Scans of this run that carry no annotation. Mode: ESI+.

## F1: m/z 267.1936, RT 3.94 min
#m/z,abundance
267.198,1000
87.045,91
109.103,84
95.087,70
136.063,67
217.865,56

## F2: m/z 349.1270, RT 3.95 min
#m/z,abundance
349.127,1000
155.073,181
114.093,172
90.978,145
173.070,82
173.083,69
111.045,64
217.109,47
189.083,36
75.073,29

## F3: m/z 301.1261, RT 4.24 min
#m/z,abundance
301.125,1000
282.283,26
155.071,25
224.240,24
252.879,17
186.224,17

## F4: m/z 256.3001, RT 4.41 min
#m/z,abundance
256.300,1000
140.068,687
250.939,176
232.932,147
84.960,116
144.176,97
176.941,94
204.936,82
234.955,60
158.929,34
222.947,33
212.240,30
194.951,26
251.926,21
141.072,19
95.087,18
217.988,16
155.854,16

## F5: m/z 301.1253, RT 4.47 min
#m/z,abundance
301.125,1000
254.288,32
155.072,23
142.160,15

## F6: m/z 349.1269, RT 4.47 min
#m/z,abundance
349.126,1000
114.092,308
90.978,295
155.072,138
173.070,62
173.083,53
217.109,51
111.046,38
148.930,34

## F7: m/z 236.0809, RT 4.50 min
#m/z,abundance
155.072,1000
236.084,985
213.926,623
163.028,397
173.083,302
214.089,247
111.046,177
181.041,176
193.100,171
203.941,170
183.915,162
201.926,161
231.936,144
181.064,133
169.934,88
217.110,85
101.061,80
129.056,74

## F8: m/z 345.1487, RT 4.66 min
#m/z,abundance
345.152,1000
268.097,126
286.112,79
241.235,78
250.942,60
155.072,54
232.930,25
298.111,22
173.083,20
118.088,18
217.108,17
287.114,15
151.089,15
80.949,13
111.045,12
240.234,12

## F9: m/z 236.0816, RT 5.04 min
#m/z,abundance
236.080,1000
155.070,901
213.922,656
173.083,449
193.100,334
163.030,324
111.045,271
214.089,226
217.110,185
203.941,171
181.040,167
156.076,163
101.061,162
129.056,93
177.057,91
229.076,89
149.072,86
90.978,80

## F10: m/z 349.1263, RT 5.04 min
#m/z,abundance
349.126,1000
90.977,313
114.093,220
155.072,216
250.943,60
236.992,58
217.109,51
173.070,51
220.938,47
173.083,47
89.061,46
300.919,45
324.925,44
155.061,42
333.017,41
126.980,41
145.129,39
210.002,36

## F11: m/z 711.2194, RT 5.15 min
#m/z,abundance
398.091,1000
416.101,482
399.094,194
316.085,159
417.104,106
334.096,99
370.059,63
317.094,35
346.095,35
388.078,34
328.086,31
711.226,30
360.082,26

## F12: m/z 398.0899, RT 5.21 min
#m/z,abundance
398.091,1000
316.085,795
334.096,372
317.089,165
370.059,117
346.096,83
360.075,79
328.085,78
388.069,74
298.080,73
335.099,72
316.051,42
371.069,27
292.091,24
378.093,22
268.102,22
85.102,22
276.095,20

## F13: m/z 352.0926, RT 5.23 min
#m/z,abundance
333.112,1000
342.117,904
268.101,384
319.096,323
328.101,290
314.091,166
316.091,165
286.111,160
334.104,146
333.076,86
305.086,55
111.045,54
341.768,50
311.085,48
173.083,40
83.087,40
136.046,39
257.081,37

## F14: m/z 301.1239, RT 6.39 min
#m/z,abundance
301.125,1000
155.072,36
95.087,36
97.102,24
187.226,20
84.961,20
89.061,17
91.929,17
80.989,16
81.071,16
256.231,16
107.087,15
138.990,15
85.017,13

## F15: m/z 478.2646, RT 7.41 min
#m/z,abundance
433.206,1000
155.070,736
217.107,276
173.083,250
434.219,182
389.186,148
98.985,71
200.239,58
156.076,48

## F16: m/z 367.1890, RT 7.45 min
#m/z,abundance
321.157,1000
303.146,963
174.992,940
189.006,913
173.011,703
116.973,568
177.008,567
339.167,463
323.158,337
305.147,305
158.995,293
176.988,274
116.986,274
191.004,269
131.002,267
145.016,259
203.021,257
191.024,230

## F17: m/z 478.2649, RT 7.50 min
#m/z,abundance
433.207,1000
155.072,939
299.061,708
223.064,550
225.043,422
478.264,369
173.083,253
217.110,246
389.187,90
111.045,84
355.075,81
167.057,77
297.087,70
285.015,65
156.076,60
405.848,51
264.895,50
196.785,47

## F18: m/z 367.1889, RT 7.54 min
#m/z,abundance
321.157,1000
303.146,901
174.990,854
189.006,796
173.011,637
177.008,552
339.168,509
116.972,460
323.152,361
131.000,311
158.995,303
305.141,249
191.024,242
116.985,241
191.004,238
176.988,222
341.163,213
322.159,211

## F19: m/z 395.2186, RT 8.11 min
#m/z,abundance
331.177,1000
174.990,877
189.006,871
349.188,738
177.008,530
173.011,528
89.061,393
116.972,386
367.200,382
145.018,339
187.029,294
333.179,291
191.024,291
191.004,279
158.997,271
176.988,253
157.018,251
131.002,249

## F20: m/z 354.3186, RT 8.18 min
#m/z,abundance
308.900,1000
95.016,466
309.901,261
331.303,254
117.073,237
131.089,237
79.022,232
93.037,213
313.293,198
218.872,151
331.922,150
326.916,148
332.311,136
77.007,126
97.103,116
184.075,95
115.965,89
75.027,88

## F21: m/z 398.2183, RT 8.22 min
#m/z,abundance
191.001,1000
176.988,917
351.183,863
333.173,853
175.009,572
179.004,487
118.968,464
334.176,464
352.187,463
335.171,446
353.189,417
369.194,409
193.001,386
178.986,320
193.020,282
205.016,282
132.996,270
160.990,267

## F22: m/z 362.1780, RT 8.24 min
#m/z,abundance
339.162,1000
340.164,358
321.156,60
341.171,59
339.124,39
149.025,26
353.147,25
200.239,23
333.252,20

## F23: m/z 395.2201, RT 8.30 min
#m/z,abundance
331.177,1000
189.006,931
349.188,866
174.990,861
173.011,596
177.008,543
116.973,397
203.021,319
333.173,317
158.995,314
367.199,313
351.184,301
191.004,282
191.024,260
187.029,252
116.986,251
313.167,240
131.000,225

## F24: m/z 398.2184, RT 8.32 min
#m/z,abundance
176.988,1000
191.001,935
333.173,812
351.184,756
175.009,687
334.175,633
352.187,536
118.968,520
335.171,505
353.181,474
179.004,468
193.001,411
369.202,371
160.990,357
178.986,331
189.024,329
132.996,313
118.980,307

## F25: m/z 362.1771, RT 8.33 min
#m/z,abundance
339.162,1000
340.164,330
321.154,52
341.167,46
339.125,46
353.147,31
89.061,30
319.139,26
81.071,25
345.161,22
200.240,21

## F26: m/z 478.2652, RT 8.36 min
#m/z,abundance
433.207,1000
155.072,877
173.084,275
478.271,252
217.110,241
411.166,177
111.045,102
200.240,75
199.096,65
406.054,65
357.146,64
337.283,63
221.201,62
98.985,62
86.923,52

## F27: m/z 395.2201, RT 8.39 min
#m/z,abundance
331.177,1000
349.188,953
189.006,862
174.992,710
173.011,583
177.008,514
367.198,359
333.173,343
116.972,341
351.183,337
203.024,294
158.995,282
332.180,273
313.172,255
350.191,251
191.004,245
176.988,232
191.024,220

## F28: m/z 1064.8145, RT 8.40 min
#m/z,abundance
281.247,1000
309.278,861
282.250,189
310.282,173
103.077,83
95.087,68
309.246,47
83.087,37
283.266,35
89.061,32
81.071,29
97.102,27
109.102,24
99.045,23
307.267,21
284.270,20

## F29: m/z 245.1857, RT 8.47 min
#m/z,abundance
114.092,1000
245.186,647
124.087,427
158.117,225
198.222,163
235.895,71
115.095,70
199.225,61
240.874,42
230.890,40
118.968,37
117.960,32
212.878,28
159.121,27
155.070,26
128.143,24
83.086,21
234.899,20

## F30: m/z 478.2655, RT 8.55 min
#m/z,abundance
433.207,1000
155.070,826
478.273,266
173.083,224
217.108,163
200.239,103
403.264,68
156.076,67
80.049,50

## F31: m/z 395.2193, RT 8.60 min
#m/z,abundance
349.188,1000
189.006,899
331.177,867
174.992,792
173.011,620
177.006,542
116.972,414
203.021,330
367.199,325
158.997,310
351.186,300
333.180,287
187.029,261
313.167,253
176.987,242
332.181,240
191.024,238
191.006,232

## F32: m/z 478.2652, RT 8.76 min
#m/z,abundance
98.985,1000
433.207,567
155.070,435
478.271,143
173.083,132
217.110,125
111.045,64
434.214,47
411.171,40
157.878,38
377.063,33
201.242,33
101.884,27

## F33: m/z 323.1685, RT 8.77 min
#m/z,abundance
217.107,1000
173.081,609
155.070,488
111.044,311
218.110,144
129.055,103
184.889,74
199.096,74
98.985,73
261.133,71
156.074,70
101.061,63
174.087,59
83.050,55
83.087,39
112.049,37
95.087,33

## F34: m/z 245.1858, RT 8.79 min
#m/z,abundance
114.092,1000
245.186,608
124.087,521
198.221,216
158.117,214
199.225,92
235.895,80
115.095,71
240.874,59
230.889,50
118.968,48
128.143,39
117.960,31
212.880,27
234.900,26
155.070,26

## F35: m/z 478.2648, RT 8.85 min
#m/z,abundance
98.985,1000
433.206,749
155.070,688
173.082,118
200.240,77
389.186,77
436.445,62
434.211,58
433.334,51
365.311,47
432.993,46
194.068,44
217.108,43
148.978,42
76.968,42
120.096,39

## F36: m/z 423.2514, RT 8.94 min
#m/z,abundance
359.209,1000
189.006,917
174.990,836
377.219,621
173.011,541
177.008,504
203.021,357
361.204,312
158.995,308
341.198,305
116.973,304
191.004,280
185.011,265
187.029,248
360.212,248
191.024,239
145.016,235
116.986,217

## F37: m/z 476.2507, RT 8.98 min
#m/z,abundance
200.237,1000
433.207,354
155.070,339
201.241,256
90.977,202
434.217,90
173.083,85
217.111,76
98.985,40
242.287,31
130.160,28
111.045,28

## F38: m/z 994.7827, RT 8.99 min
#m/z,abundance
255.232,1000
309.278,712
310.282,141
103.077,136
256.235,127
283.262,71
281.248,62
255.207,57
89.061,40
309.246,35
81.071,30
133.087,28

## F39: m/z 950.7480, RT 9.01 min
#m/z,abundance
255.232,1000
309.278,765
310.282,167
256.235,164
103.076,129
281.248,58
283.264,57
255.207,53
309.246,44
270.320,39
95.087,39
255.195,36
81.071,30
950.760,29
89.061,28

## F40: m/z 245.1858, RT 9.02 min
#m/z,abundance
114.092,1000
124.087,595
245.186,557
198.222,252
158.117,212
199.225,102
235.896,85
115.095,83
230.890,58
118.967,50
128.143,49
240.874,48
212.879,33
83.086,29
148.087,27
117.959,26
234.902,26
155.070,24

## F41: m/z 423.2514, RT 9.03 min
#m/z,abundance
359.209,1000
189.006,937
174.990,827
377.220,674
173.011,559
177.008,493
203.021,343
341.199,332
158.995,306
361.204,297
116.972,295
191.004,287
360.212,269
116.986,265
379.215,262
187.029,245
395.230,237
191.024,235

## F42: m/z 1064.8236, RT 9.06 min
#m/z,abundance
281.247,1000
309.278,991
310.282,190
282.250,161
103.076,133
95.086,84
81.070,76
283.263,71
83.087,45
89.061,40
307.263,40
109.103,38
97.103,33
147.103,32
133.087,31
135.118,31
121.103,30
281.204,30

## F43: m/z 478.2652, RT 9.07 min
#m/z,abundance
433.207,1000
155.070,944
200.240,363
98.986,317
478.272,235
90.978,206
217.109,105
389.187,100
173.083,98
242.287,96
200.223,90
434.216,89
111.045,80
201.243,70

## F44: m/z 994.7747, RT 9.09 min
#m/z,abundance
255.231,1000
309.278,756
256.235,154
103.076,141
310.282,132
283.263,82
281.248,61
89.061,61
255.207,54
309.246,40
95.087,38
255.195,38
81.071,32
83.087,31
147.103,30

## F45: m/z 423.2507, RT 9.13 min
#m/z,abundance
359.209,1000
189.006,999
174.990,869
377.219,740
177.008,551
173.011,528
203.021,336
116.972,329
341.198,315
158.995,308
361.204,296
187.026,273
360.212,269
131.000,265
395.228,253
379.216,249
185.011,249
116.985,243

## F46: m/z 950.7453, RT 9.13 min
#m/z,abundance
255.232,1000
309.278,734
103.076,229
310.282,182
256.235,171
283.268,91
281.247,71
89.060,65
255.207,50
147.103,46
270.319,42
309.246,36
81.071,34
95.087,31

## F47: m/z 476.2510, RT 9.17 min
#m/z,abundance
200.240,1000
155.070,937
433.207,863
173.081,288
201.244,233
434.210,207
217.110,162
90.978,146
389.187,119
111.045,59
98.986,47
156.075,39
431.352,36
291.118,35
87.093,34
83.050,34
130.160,32
279.246,29

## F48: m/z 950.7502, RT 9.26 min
#m/z,abundance
255.232,1000
309.278,663
103.076,320
310.282,165
256.235,159
147.101,81
283.263,74
89.060,64
281.252,58
255.207,49
95.087,38
309.246,32
83.086,30
270.319,22
133.087,21

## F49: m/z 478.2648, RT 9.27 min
#m/z,abundance
98.985,1000
433.207,109
155.072,102
200.240,59
173.083,22

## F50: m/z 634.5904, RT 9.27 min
#m/z,abundance
200.237,1000
201.241,153
295.263,109
309.278,103
116.144,22
89.060,22

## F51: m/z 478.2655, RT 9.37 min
#m/z,abundance
98.986,1000
155.070,183
433.216,171
200.240,125
478.270,48
173.082,41
434.214,39
201.243,34
156.075,30
217.109,29
90.978,24
266.732,20

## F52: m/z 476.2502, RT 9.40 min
#m/z,abundance
200.237,1000
155.070,700
433.206,637
201.240,214
434.210,181
173.081,149
217.110,113
389.189,84
98.986,78
90.978,39
111.045,39
87.093,35
83.050,35
156.075,30
130.160,27
127.077,23
199.098,23
451.406,21

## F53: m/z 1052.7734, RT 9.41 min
#m/z,abundance
1052.766,1000
269.247,678
103.076,662
309.278,471
147.101,169
270.251,136
89.061,108
310.281,98
147.049,70
269.221,41
297.283,26
87.045,25
83.087,24
133.087,23
95.017,23
167.056,21
771.531,20
81.071,20

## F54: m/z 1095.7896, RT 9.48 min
#m/z,abundance
1095.788,1000
269.247,917
309.278,603
103.076,474
147.101,103
89.061,93
297.278,88
270.256,81
310.288,67
269.221,55
281.252,46
95.087,45
309.246,29
147.048,28
95.017,24
104.080,23
117.092,22
81.071,20

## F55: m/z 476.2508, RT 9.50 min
#m/z,abundance
200.237,1000
433.206,571
155.070,462
201.241,284
434.210,168
217.110,141
173.083,110
111.046,81
389.186,78
156.076,68
130.161,23
431.352,23
98.985,21

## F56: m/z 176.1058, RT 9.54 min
#m/z,abundance
135.079,1000
176.106,669
134.071,612
82.053,378
95.061,317
136.086,242
135.067,223
94.053,184
136.074,128
93.045,126
137.082,125
122.071,115
110.072,113
161.082,112
108.068,90
120.056,87
109.076,82
149.082,80

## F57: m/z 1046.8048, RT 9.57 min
#m/z,abundance
309.278,1000
307.263,551
310.282,218
103.076,177
81.070,155
95.086,150
308.266,105
109.101,72
83.086,50
89.060,48
93.070,42
133.086,35
97.102,34
147.103,33
1046.804,33
135.119,31
123.117,31
107.086,30

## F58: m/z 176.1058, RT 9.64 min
#m/z,abundance
135.079,1000
176.106,693
134.071,618
82.053,443
95.061,270
94.053,191
108.068,130
136.086,127
161.082,116
93.045,95
120.056,91
153.089,70
137.082,63
122.071,63
136.074,55
110.072,53
83.061,53
149.082,47

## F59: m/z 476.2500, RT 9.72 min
#m/z,abundance
200.237,1000
98.985,580
155.070,442
433.207,434
201.240,176
173.081,111
217.110,87
434.217,83
389.187,80
111.045,63
156.075,52
85.077,27

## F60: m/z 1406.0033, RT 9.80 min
#m/z,abundance
1405.989,1000
103.076,343
309.283,45
89.061,35
310.287,33
717.393,28
693.671,28
430.953,28
604.562,27
177.228,27
147.102,26
410.140,24
206.077,23
587.581,23
133.088,22
187.172,21
79.975,21
154.978,20

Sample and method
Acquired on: Q Exactive
Preparation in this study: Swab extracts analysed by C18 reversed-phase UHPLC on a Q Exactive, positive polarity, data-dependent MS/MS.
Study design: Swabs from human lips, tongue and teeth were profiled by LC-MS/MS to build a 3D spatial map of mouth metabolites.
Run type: standard
Method: C18 RP-UHPLC, Q Exactive, positive mode
Data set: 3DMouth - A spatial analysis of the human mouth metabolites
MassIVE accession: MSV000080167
